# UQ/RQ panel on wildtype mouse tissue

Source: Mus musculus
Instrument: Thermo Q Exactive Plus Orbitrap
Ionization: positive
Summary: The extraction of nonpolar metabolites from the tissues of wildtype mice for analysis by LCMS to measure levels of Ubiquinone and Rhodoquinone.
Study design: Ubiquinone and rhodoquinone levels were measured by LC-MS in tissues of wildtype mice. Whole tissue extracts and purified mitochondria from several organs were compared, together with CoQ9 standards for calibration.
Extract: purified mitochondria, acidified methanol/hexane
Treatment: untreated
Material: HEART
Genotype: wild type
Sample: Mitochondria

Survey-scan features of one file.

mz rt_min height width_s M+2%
887.674 4.44 2.8e4 8 -
870.710 4.44 2.7e4 10 -
940.750 4.44 2.7e4 10 -
839.693 4.44 2.3e4 5 -
867.690 4.44 2.3e4 6 -
945.715 4.44 2.1e4 4 -
957.739 4.44 1.9e4 3 -
716.548 4.45 6.1e4 6 -
736.628 4.45 4.8e4 6 -
922.705 4.45 4.6e4 8 -
895.724 4.45 3.8e4 9 -
739.477 4.45 3.8e4 4 -
759.586 4.45 3.6e4 7 -
751.515 4.45 3.3e4 5 -
923.195 4.45 3.1e4 7 -
879.581 4.45 3.0e4 3 -
818.458 4.45 2.9e4 6 -
964.728 4.45 2.7e4 7 -
793.534 4.45 2.6e4 6 -
842.690 4.45 2.5e4 4 -
943.701 4.45 2.2e4 3 -
948.752 4.45 2.0e4 4 -
792.552 4.45 2.0e4 4 -
775.450 4.45 1.8e4 15 -
712.049 4.45 1.7e4 6 -
952.209 4.45 1.7e4 4 -
980.753 4.45 1.6e4 6 -
669.416 4.46 4.7e4 9 -
976.736 4.46 2.1e4 5 -
961.714 4.46 1.9e4 5 -
625.570 4.46 1.6e4 6 -
654.526 4.47 3.7e4 5 -
655.018 4.47 2.9e4 5 -
855.698 4.47 2.0e4 5 -
689.522 4.48 5.0e4 10 -
692.595 4.48 3.6e4 4 -
704.602 4.48 2.8e4 3 -
737.635 4.48 2.6e4 5 -
757.087 4.48 1.9e4 6 -
879.601 4.49 2.3e4 9 -
735.071 4.49 1.5e4 2 -
864.707 4.50 6.0e4 4 -
838.705 4.50 5.2e4 7 -
613.519 4.50 3.0e4 17 -
762.653 4.50 2.8e4 3 -
713.060 4.50 2.4e4 6 -
765.522 4.50 1.6e4 6 -
602.526 4.51 6.4e4 4 -
678.592 4.51 6.3e4 13 -
795.694 4.51 4.4e4 8 -
728.460 4.51 3.7e4 4 -
620.536 4.51 3.3e4 14 -
677.242 4.51 2.9e4 12 -
797.663 4.51 2.8e4 6 -
764.533 4.51 2.1e4 5 -
922.750 4.52 5.9e4 6 -
917.691 4.52 5.1e4 7 -
743.585 4.52 4.9e4 10 -
874.644 4.52 4.8e4 4 -
747.569 4.52 4.3e4 5 -
924.757 4.52 4.2e4 8 -
825.673 4.52 4.2e4 4 -
693.612 4.52 3.8e4 5 -
809.557 4.52 3.7e4 4 -
653.597 4.52 3.6e4 4 -
665.603 4.52 3.0e4 6 -
851.573 4.52 2.2e4 3 -
761.259 4.52 1.4e4 7 -
842.666 4.53 6.2e4 3 -
754.664 4.53 5.8e4 4 -
859.677 4.53 5.4e4 6 -
853.737 4.53 5.0e4 4 -
829.646 4.53 5.0e4 6 -
870.707 4.53 4.9e4 4 -
913.709 4.53 4.6e4 4 -
730.418 4.53 4.6e4 6 -
840.693 4.53 4.1e4 12 -
971.766 4.53 4.0e4 9 -
848.617 4.53 3.5e4 7 -
789.623 4.54 6.0e4 4 -
806.577 4.54 6.0e4 5 -
682.618 4.54 6.0e4 7 -
963.791 4.54 6.0e4 2 -
907.854 4.54 5.9e4 3 -
843.675 4.54 5.8e4 3 -
846.620 4.54 5.5e4 4 -
711.574 4.54 5.4e4 3 -
637.584 4.54 5.4e4 8 -
727.608 4.54 5.3e4 12 -
914.733 4.54 5.2e4 6 -
876.801 4.54 5.1e4 2 -
750.532 4.54 5.0e4 4 -
874.784 4.54 5.0e4 2 -
885.690 4.54 5.0e4 6 -
810.562 4.54 4.6e4 12 -
972.751 4.54 4.5e4 7 -
975.768 4.54 4.5e4 6 -
943.722 4.54 4.4e4 5 -
848.766 4.54 4.3e4 2 -
950.781 4.54 4.1e4 6 -
